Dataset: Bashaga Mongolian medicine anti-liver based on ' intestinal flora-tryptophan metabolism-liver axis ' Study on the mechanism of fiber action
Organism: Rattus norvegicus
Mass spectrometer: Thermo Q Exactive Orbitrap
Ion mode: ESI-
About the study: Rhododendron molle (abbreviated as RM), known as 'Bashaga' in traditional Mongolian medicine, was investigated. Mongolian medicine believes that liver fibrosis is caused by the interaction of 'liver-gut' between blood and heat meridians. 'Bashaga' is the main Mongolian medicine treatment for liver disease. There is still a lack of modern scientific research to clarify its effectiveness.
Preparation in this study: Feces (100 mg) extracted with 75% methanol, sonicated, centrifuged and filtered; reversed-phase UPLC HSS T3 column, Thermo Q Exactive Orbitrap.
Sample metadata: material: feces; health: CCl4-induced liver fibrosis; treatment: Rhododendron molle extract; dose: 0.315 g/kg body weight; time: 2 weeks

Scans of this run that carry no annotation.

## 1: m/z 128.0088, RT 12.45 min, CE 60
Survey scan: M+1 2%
x=122.2525; intensity=100 | x=52.7757; intensity=96 | x=56.5804; intensity=94 | x=56.8147; intensity=91

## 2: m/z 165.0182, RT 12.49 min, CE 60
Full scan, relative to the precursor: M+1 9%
x=66.0082; intensity=100 | x=89.9242; intensity=20 | x=101.4524; intensity=13 | x=68.6882; intensity=13 | x=117.6934; intensity=12 | x=63.4417; intensity=11

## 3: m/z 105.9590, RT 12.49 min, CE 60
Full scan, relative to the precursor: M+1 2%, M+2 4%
x=105.9590; intensity=100 | x=65.0129; intensity=5 | x=73.9439; intensity=1 | x=66.9945; intensity=1 | x=65.0802; intensity=1

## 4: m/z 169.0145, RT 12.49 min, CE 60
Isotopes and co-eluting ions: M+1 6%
x=65.9970; intensity=100 | x=114.0080; intensity=19 | x=61.9869; intensity=11 | x=50.0020; intensity=9

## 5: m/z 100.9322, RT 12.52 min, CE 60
x=99.9243; intensity=100 | x=100.9594; intensity=11 | x=100.9245; intensity=8 | x=100.9321; intensity=7

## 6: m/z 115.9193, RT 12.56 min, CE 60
x=99.9243; intensity=100 | x=115.9193; intensity=10 | x=100.9244; intensity=9

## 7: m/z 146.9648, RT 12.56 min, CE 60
x=61.9869; intensity=100

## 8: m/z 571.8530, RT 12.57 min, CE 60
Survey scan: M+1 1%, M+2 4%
x=483.0791; intensity=100 | x=179.0132; intensity=76 | x=86.0167; intensity=75 | x=93.9582; intensity=68

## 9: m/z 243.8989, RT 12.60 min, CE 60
x=61.9869; intensity=100 | x=89.9243; intensity=2

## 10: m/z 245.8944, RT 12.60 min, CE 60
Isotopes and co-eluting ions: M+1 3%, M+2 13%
x=61.9869; intensity=100 | x=63.9911; intensity=2

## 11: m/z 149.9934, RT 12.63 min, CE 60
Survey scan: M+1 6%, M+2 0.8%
x=61.9871; intensity=100 | x=63.9909; intensity=96 | x=94.8034; intensity=63 | x=67.1794; intensity=63 | x=58.5173; intensity=56 | x=57.7601; intensity=56 | x=69.8654; intensity=52 | x=54.1574; intensity=48

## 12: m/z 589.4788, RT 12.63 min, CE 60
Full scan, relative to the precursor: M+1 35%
x=61.9869; intensity=100 | x=566.0301; intensity=5 | x=504.5334; intensity=5 | x=53.0815; intensity=5 | x=85.9516; intensity=4

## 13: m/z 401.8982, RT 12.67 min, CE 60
x=61.9869; intensity=100

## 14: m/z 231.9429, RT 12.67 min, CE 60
x=61.9869; intensity=100

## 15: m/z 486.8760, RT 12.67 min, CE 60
x=92.3421; intensity=100 | x=158.2319; intensity=85 | x=309.3617; intensity=76 | x=87.6230; intensity=75 | x=155.5706; intensity=74 | x=146.0608; intensity=73 | x=96.2163; intensity=73 | x=78.7250; intensity=72 | x=77.4422; intensity=70 | x=143.2865; intensity=68

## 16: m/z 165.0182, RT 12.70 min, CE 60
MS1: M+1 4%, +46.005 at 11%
x=66.0083; intensity=100 | x=89.9241; intensity=13 | x=155.1013; intensity=7 | x=54.9907; intensity=7

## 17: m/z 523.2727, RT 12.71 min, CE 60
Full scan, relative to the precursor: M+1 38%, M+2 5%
x=99.9242; intensity=100 | x=116.9274; intensity=63 | x=115.9195; intensity=52 | x=96.9585; intensity=19 | x=100.0563; intensity=13 | x=75.1019; intensity=12 | x=65.0848; intensity=11

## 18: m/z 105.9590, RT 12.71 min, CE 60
x=105.9590; intensity=100 | x=65.0130; intensity=6 | x=64.0052; intensity=2 | x=92.1250; intensity=1 | x=103.0937; intensity=1 | x=54.0484; intensity=1

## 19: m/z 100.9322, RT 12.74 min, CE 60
x=99.9243; intensity=100 | x=100.9244; intensity=8 | x=100.9594; intensity=8 | x=100.9321; intensity=6

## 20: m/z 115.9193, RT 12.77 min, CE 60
x=99.9243; intensity=100 | x=115.9193; intensity=14 | x=100.9243; intensity=9

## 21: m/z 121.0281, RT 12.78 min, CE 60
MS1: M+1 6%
x=65.9969; intensity=100 | x=83.0108; intensity=54 | x=101.0581; intensity=53 | x=72.6327; intensity=47 | x=84.5673; intensity=47 | x=89.7791; intensity=44

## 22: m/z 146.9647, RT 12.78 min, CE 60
x=61.9869; intensity=100

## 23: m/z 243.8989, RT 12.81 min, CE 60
x=61.9869; intensity=100 | x=119.9224; intensity=3

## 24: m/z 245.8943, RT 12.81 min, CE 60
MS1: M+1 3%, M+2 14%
x=61.9869; intensity=100 | x=91.9195; intensity=2

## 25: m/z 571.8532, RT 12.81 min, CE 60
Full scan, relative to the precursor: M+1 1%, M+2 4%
x=92.3430; intensity=100 | x=206.2850; intensity=52 | x=118.0310; intensity=47

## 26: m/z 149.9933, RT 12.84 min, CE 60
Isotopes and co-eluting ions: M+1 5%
x=61.9868; intensity=100 | x=63.9911; intensity=68 | x=87.9371; intensity=58 | x=125.9974; intensity=50

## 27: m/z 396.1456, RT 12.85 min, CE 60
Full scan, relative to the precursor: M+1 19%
x=183.0110; intensity=100 | x=119.0488; intensity=43 | x=61.9868; intensity=12 | x=209.1659; intensity=10 | x=134.8506; intensity=9 | x=147.0072; intensity=9 | x=166.2122; intensity=8

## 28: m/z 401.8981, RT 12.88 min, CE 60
x=61.9869; intensity=100

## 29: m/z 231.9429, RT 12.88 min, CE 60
x=61.9869; intensity=100

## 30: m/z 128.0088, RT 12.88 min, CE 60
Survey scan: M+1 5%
x=99.9242; intensity=100 | x=125.9252; intensity=92 | x=121.0941; intensity=86

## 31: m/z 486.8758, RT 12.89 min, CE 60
x=328.3221; intensity=100 | x=91.0505; intensity=91 | x=380.8396; intensity=86 | x=297.8951; intensity=85

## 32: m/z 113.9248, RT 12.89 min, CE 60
x=97.9298; intensity=100 | x=113.9248; intensity=23

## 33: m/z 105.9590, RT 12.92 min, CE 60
x=105.9590; intensity=100 | x=65.0130; intensity=10 | x=92.3405; intensity=3 | x=73.6110; intensity=3 | x=58.2796; intensity=2 | x=98.7453; intensity=2 | x=83.5842; intensity=2 | x=65.5726; intensity=2 | x=51.7493; intensity=2

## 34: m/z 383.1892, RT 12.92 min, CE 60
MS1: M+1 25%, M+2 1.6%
x=99.9243; intensity=100 | x=116.9271; intensity=93 | x=115.9193; intensity=25 | x=61.9869; intensity=7 | x=100.9321; intensity=6 | x=100.9244; intensity=5 | x=146.8153; intensity=5 | x=195.0592; intensity=5 | x=192.8297; intensity=5

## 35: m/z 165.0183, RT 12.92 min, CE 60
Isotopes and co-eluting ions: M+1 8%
x=66.0082; intensity=100 | x=89.9240; intensity=24 | x=61.9866; intensity=19 | x=117.9165; intensity=16

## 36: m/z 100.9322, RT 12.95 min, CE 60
x=99.9243; intensity=100 | x=100.9594; intensity=14 | x=100.9245; intensity=8 | x=100.9321; intensity=7

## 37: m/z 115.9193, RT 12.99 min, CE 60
x=99.9243; intensity=100 | x=115.9193; intensity=13 | x=100.9244; intensity=8

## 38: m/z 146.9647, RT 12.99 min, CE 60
x=61.9869; intensity=100
